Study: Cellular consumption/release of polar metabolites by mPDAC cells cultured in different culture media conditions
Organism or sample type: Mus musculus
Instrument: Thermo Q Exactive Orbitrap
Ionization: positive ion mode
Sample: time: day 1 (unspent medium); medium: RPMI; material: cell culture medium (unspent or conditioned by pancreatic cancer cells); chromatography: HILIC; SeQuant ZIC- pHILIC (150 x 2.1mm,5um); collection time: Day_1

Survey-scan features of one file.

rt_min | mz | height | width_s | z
8.01 | 121.088 | 2.7e8 | 13 | -
8.01 | 117.074 | 4.2e7 | 13 | 1
8.01 | 162.114 | 1.8e6 | 14 | -
8.03 | 120.084 | 8.3e6 | 13 | -
8.03 | 231.134 | 6.9e6 | 11 | 1
8.03 | 236.151 | 5.0e6 | 9 | 1
8.03 | 157.098 | 5.0e6 | 17 | 1
8.03 | 74.079 | 3.8e6 | 15 | -
8.03 | 327.159 | 1.8e6 | 14 | -
8.03 | 123.092 | 1.0e6 | 14 | -
8.03 | 332.176 | 7.4e5 | 12 | -
8.03 | 241.168 | 7.4e5 | 11 | -
8.05 | 116.073 | 1.1e7 | 7 | 1
8.05 | 116.075 | 5.4e6 | 9 | 1
8.05 | 121.092 | 2.1e6 | 12 | -
8.05 | 121.091 | 1.9e6 | 13 | -
8.05 | 116.078 | 1.5e6 | 12 | 1
8.09 | 122.081 | 1.4e7 | 17 | 1
8.09 | 116.057 | 7.3e5 | 17 | -
8.11 | 70.065 | 1.2e7 | 7 | -
8.11 | 438.228 | 1.9e6 | 8 | 1
8.13 | 197.151 | 1.2e6 | 13 | -
8.15 | 510.218 | 1.9e6 | 11 | -
8.15 | 139.098 | 9.3e5 | 13 | -
8.15 | 322.168 | 6.8e5 | 12 | -
8.17 | 345.146 | 1.8e7 | 12 | 1
8.17 | 340.191 | 7.9e6 | 11 | 1
8.17 | 323.164 | 2.5e6 | 13 | -
8.17 | 105.043 | 2.4e6 | 8 | 1
8.17 | 158.093 | 2.2e6 | 16 | -
8.17 | 279.093 | 1.6e6 | 19 | -
8.17 | 504.239 | 1.4e6 | 11 | 1
8.17 | 155.093 | 1.3e6 | 16 | -
8.17 | 116.067 | 1.2e6 | 5 | -
8.19 | 339.195 | 1.7e6 | 13 | -
8.19 | 194.085 | 1.5e6 | 32 | -
8.19 | 175.119 | 1.4e6 | 13 | -
8.19 | 509.222 | 1.1e6 | 8 | -
8.19 | 123.044 | 9.4e5 | 13 | 1
8.19 | 444.165 | 7.4e5 | 15 | -
8.21 | 180.075 | 3.3e7 | 14 | -
8.21 | 344.150 | 4.2e6 | 12 | -
8.21 | 221.102 | 1.9e6 | 12 | -
8.21 | 361.120 | 1.1e6 | 11 | -
8.21 | 147.044 | 1.1e6 | 14 | -
8.23 | 182.082 | 6.5e7 | 14 | 1
8.23 | 165.055 | 6.5e6 | 14 | 1
8.23 | 179.072 | 1.1e6 | 13 | -
8.23 | 191.111 | 9.4e5 | 19 | -
8.25 | 136.076 | 7.0e6 | 15 | 1
8.25 | 234.078 | 4.1e6 | 16 | 1
8.25 | 223.108 | 1.0e6 | 13 | -
8.27 | 104.071 | 1.3e7 | 15 | -
8.27 | 284.049 | 1.6e6 | 20 | -
8.27 | 326.124 | 1.1e6 | 17 | 1
8.27 | 366.116 | 9.9e5 | 13 | -
8.29 | 344.135 | 8.8e6 | 15 | -
8.41 | 104.071 | 1.5e7 | 6 | 1
8.47 | 104.071 | 1.6e7 | 31 | 1
8.47 | 148.043 | 1.1e6 | 12 | 1
8.47 | 221.126 | 6.8e5 | 16 | -
8.63 | 399.176 | 1.0e6 | 13 | -
8.65 | 171.070 | 1.7e7 | 6 | 1
8.69 | 328.107 | 1.5e6 | 13 | 1
8.69 | 194.118 | 1.4e6 | 276 | -
8.69 | 154.044 | 1.2e6 | 12 | -
8.69 | 193.052 | 7.6e5 | 12 | -
8.69 | 254.163 | 6.7e5 | 15 | -
8.71 | 166.054 | 6.6e6 | 12 | 1
8.71 | 274.093 | 8.5e5 | 13 | 1
8.71 | 314.085 | 7.4e5 | 15 | 1
8.73 | 108.084 | 1.6e6 | 11 | -
8.79 | 106.087 | 8.0e5 | 22 | -
8.81 | 235.121 | 1.5e6 | 13 | -
8.83 | 105.043 | 9.0e5 | 15 | -
9.03 | 282.119 | 2.5e6 | 21 | 1
9.15 | 711.070 | 1.3e6 | 13 | 1
9.15 | 715.064 | 1.2e6 | 13 | -
9.15 | 717.062 | 7.7e5 | 13 | 1
9.21 | 174.088 | 2.1e6 | 17 | 1
9.23 | 294.119 | 6.1e6 | 9 | 1
9.23 | 180.108 | 2.6e6 | 18 | -
9.23 | 276.108 | 1.2e6 | 8 | 1
9.25 | 137.083 | 1.5e7 | 9 | -
9.27 | 318.130 | 6.6e6 | 12 | 1
9.27 | 130.107 | 2.8e6 | 13 | -
9.27 | 121.069 | 2.1e6 | 5 | -
9.27 | 119.072 | 8.6e5 | 9 | -
9.29 | 148.118 | 1.6e7 | 14 | -
9.33 | 124.079 | 7.6e6 | 12 | -
9.33 | 102.055 | 2.4e6 | 13 | -
9.33 | 74.060 | 1.8e6 | 12 | -
9.35 | 120.066 | 7.4e7 | 12 | 1
9.37 | 88.076 | 1.3e6 | 51 | -
9.39 | 110.072 | 3.5e6 | 13 | 1
9.39 | 161.094 | 3.3e6 | 14 | -
9.39 | 190.108 | 3.0e6 | 38 | -
9.39 | 115.088 | 2.2e6 | 13 | -
9.39 | 214.091 | 1.9e6 | 38 | -
9.41 | 156.077 | 3.2e8 | 15 | 1
